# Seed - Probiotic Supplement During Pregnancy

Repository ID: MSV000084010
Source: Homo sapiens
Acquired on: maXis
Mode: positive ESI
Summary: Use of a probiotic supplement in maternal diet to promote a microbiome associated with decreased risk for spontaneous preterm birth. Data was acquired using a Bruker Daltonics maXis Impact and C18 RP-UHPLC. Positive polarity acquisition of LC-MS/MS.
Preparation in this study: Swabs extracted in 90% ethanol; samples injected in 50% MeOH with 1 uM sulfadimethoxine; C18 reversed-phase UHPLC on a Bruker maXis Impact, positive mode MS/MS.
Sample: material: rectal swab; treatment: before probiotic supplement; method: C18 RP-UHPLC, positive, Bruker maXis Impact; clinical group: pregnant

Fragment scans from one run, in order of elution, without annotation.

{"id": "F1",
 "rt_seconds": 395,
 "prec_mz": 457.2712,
 "peaks": [[136.9181, 21], [154.9274, 11], [172.9392, 4], [333.1338, 11], [351.1472, 12], [369.1560, 15], [387.1668, 4], [454.1852, 9], [455.1876, 4], [457.2705, 100]]}

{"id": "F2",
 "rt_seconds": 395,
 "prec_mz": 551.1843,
 "peaks": [[105.0302, 13], [149.0564, 100], [150.0597, 10], [193.0810, 8], [333.0892, 5], [548.3793, 10], [549.3372, 3], [549.3851, 2]]}

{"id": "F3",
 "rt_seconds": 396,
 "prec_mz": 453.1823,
 "peaks": [[136.9186, 49], [154.9282, 28], [172.9397, 12], [190.9489, 11], [333.1341, 21], [351.1471, 16], [369.1537, 26], [371.1575, 7], [430.1913, 11], [453.1808, 100]]}

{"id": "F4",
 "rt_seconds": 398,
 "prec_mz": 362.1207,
 "peaks": [[77.0368, 2], [105.0303, 100], [106.0337, 7], [160.9867, 26], [163.0713, 45], [164.0750, 6], [178.9972, 20], [197.0073, 13], [215.0178, 6], [243.0940, 9]]}

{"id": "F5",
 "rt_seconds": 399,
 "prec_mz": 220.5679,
 "peaks": [[77.0359, 19], [105.0308, 100], [106.0364, 7], [116.9976, 9], [147.9801, 9], [160.9869, 69], [165.9898, 10], [178.9979, 60], [197.0081, 41], [215.0172, 23]]}

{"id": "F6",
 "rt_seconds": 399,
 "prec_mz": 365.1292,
 "peaks": [[105.0304, 13], [106.0338, 2], [160.9859, 2], [163.0709, 4], [164.0753, 1], [178.9969, 2], [197.0084, 2], [215.0180, 1], [243.0932, 6], [365.1286, 100]]}

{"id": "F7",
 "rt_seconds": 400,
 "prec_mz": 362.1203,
 "peaks": [[105.0301, 100], [106.0335, 7], [160.9868, 26], [163.0708, 46], [164.0741, 4], [178.9968, 22], [197.0075, 15], [215.0175, 8], [243.0928, 14], [341.0648, 3]]}

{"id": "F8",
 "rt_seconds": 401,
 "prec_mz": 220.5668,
 "peaks": [[77.0366, 19], [105.0294, 100], [116.9969, 9], [128.9590, 7], [147.9799, 9], [160.9864, 70], [178.9966, 67], [197.0062, 41], [204.9647, 7], [215.0186, 16]]}

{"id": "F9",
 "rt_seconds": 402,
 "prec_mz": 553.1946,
 "peaks": [[89.0560, 9], [121.0597, 6], [133.0825, 10], [177.1073, 6], [333.0878, 36], [334.0919, 8], [431.1627, 21], [551.3109, 34], [551.6450, 29], [553.1933, 100]]}

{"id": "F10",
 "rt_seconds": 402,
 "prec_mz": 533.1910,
 "peaks": [[105.0301, 86], [163.0709, 94], [164.0743, 10], [301.1027, 28], [362.1199, 56], [381.0944, 36], [399.1047, 39], [503.1293, 100], [504.1323, 32], [521.1396, 19]]}

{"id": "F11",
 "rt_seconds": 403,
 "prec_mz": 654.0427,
 "peaks": [[89.0563, 4], [121.0616, 3], [133.0836, 5], [163.0711, 25], [164.0747, 3], [177.1084, 4], [365.1281, 4], [652.0321, 13], [652.3676, 13], [654.0386, 100]]}

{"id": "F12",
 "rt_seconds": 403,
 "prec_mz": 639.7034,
 "peaks": [[89.0564, 4], [121.0611, 2], [133.0829, 5], [177.1065, 3], [247.1981, 3], [636.4281, 3], [637.3578, 14], [637.6904, 13], [638.0261, 6], [639.6979, 100]]}

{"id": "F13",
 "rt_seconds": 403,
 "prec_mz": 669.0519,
 "peaks": [[133.0825, 5], [163.0713, 4], [177.1066, 4], [365.1278, 5], [371.1548, 7], [666.4075, 5], [666.7099, 12], [667.0417, 9], [667.3806, 8], [669.0477, 100]]}

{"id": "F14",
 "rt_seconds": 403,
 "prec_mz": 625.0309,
 "peaks": [[393.9629, 3], [475.9856, 2], [477.9801, 4], [539.9973, 11], [558.0090, 3], [622.0186, 100], [622.6811, 6], [623.0197, 23], [623.3506, 4], [625.0227, 58]]}

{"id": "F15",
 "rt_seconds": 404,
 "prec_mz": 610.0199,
 "peaks": [[89.0571, 2], [121.0619, 2], [133.0832, 3], [177.1092, 2], [247.2009, 1], [407.1995, 1], [451.2272, 1], [608.0115, 9], [608.3450, 8], [610.0173, 100]]}

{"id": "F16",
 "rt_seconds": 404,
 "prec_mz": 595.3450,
 "peaks": [[89.0579, 3], [121.0622, 2], [133.0829, 4], [177.1090, 2], [247.2018, 2], [407.1988, 1], [495.2509, 1], [593.3368, 10], [593.6693, 8], [595.3418, 100]]}

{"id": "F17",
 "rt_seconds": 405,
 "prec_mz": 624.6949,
 "peaks": [[393.9676, 2], [475.9899, 2], [477.9844, 5], [540.0016, 11], [558.0128, 3], [622.0231, 100], [622.3854, 3], [622.6872, 4], [623.0253, 19], [624.6929, 49]]}

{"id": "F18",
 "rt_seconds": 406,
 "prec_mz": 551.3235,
 "peaks": [[89.0581, 4], [121.0629, 3], [133.0846, 5], [177.1105, 2], [247.2039, 2], [407.2029, 2], [451.2290, 2], [549.3152, 18], [549.6498, 15], [551.3210, 100]]}

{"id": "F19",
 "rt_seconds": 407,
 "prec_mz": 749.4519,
 "peaks": [[89.0582, 1], [121.0630, 1], [124.0790, 1], [133.0842, 3], [177.1105, 2], [247.2040, 1], [291.2313, 1], [746.4399, 1], [746.9416, 1], [749.4487, 100]]}

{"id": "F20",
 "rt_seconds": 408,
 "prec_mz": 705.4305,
 "peaks": [[89.0591, 1], [121.0634, 1], [124.0802, 1], [133.0851, 3], [177.1116, 1], [247.2065, 1], [291.2337, 1], [702.4185, 1], [702.9202, 1], [705.4274, 100]]}

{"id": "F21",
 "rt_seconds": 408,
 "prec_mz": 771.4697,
 "peaks": [[89.0593, 2], [133.0851, 2], [177.1115, 1], [247.2065, 1], [291.2320, 1], [705.4286, 1], [768.4564, 2], [768.9612, 1], [769.4697, 1], [771.4676, 100]]}

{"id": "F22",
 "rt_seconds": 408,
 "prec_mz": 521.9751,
 "peaks": [[89.0580, 6], [121.0629, 5], [133.0859, 6], [233.0702, 6], [518.3814, 4], [519.3817, 24], [519.9678, 29], [520.3019, 25], [520.3807, 5], [521.9737, 100]]}

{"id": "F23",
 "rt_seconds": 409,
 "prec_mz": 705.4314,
 "peaks": [[89.0592, 1], [133.0857, 2], [177.1123, 1], [247.2072, 1], [291.2346, 1], [365.1389, 1], [702.4220, 1], [702.9227, 1], [703.4258, 1], [705.4300, 100]]}

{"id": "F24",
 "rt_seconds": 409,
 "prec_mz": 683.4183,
 "peaks": [[89.0593, 1], [121.0644, 1], [133.0854, 1], [177.1131, 1], [247.2063, 1], [291.2337, 1], [680.4079, 1], [680.9096, 1], [681.4101, 1], [683.4163, 100]]}

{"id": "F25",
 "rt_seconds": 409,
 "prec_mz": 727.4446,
 "peaks": [[89.0595, 1], [133.0860, 2], [177.1111, 1], [247.2083, 1], [291.2325, 1], [661.4017, 1], [683.4147, 1], [724.4346, 1], [724.9357, 1], [727.4434, 100]]}

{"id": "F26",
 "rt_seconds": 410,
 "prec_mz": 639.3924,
 "peaks": [[89.0592, 1], [121.0645, 1], [133.0857, 2], [177.1126, 1], [247.2068, 1], [291.2338, 1], [343.2249, 1], [636.3810, 2], [636.8820, 1], [639.3893, 100]]}

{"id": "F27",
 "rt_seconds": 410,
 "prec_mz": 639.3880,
 "peaks": [[89.0588, 1], [121.0636, 1], [133.0852, 1], [177.1125, 1], [247.2049, 1], [291.2318, 1], [596.3308, 1], [636.3775, 2], [636.8793, 1], [639.3870, 100]]}

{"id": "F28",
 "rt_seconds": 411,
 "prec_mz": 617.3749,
 "peaks": [[89.0584, 1], [121.0640, 1], [133.0848, 1], [247.2069, 1], [540.0093, 1], [574.3172, 1], [614.3649, 2], [614.8674, 2], [615.3682, 1], [617.3731, 100]]}

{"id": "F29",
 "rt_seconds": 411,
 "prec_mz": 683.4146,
 "peaks": [[89.0585, 1], [121.0641, 1], [133.0846, 2], [177.1112, 1], [291.2317, 1], [617.3726, 1], [617.8762, 1], [680.4073, 2], [680.9047, 1], [683.4134, 100]]}

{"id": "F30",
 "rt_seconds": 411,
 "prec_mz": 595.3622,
 "peaks": [[89.0581, 1], [121.0637, 1], [133.0855, 2], [177.1116, 1], [247.2056, 1], [552.3060, 1], [592.3505, 2], [592.8531, 2], [593.3526, 1], [595.3599, 100]]}
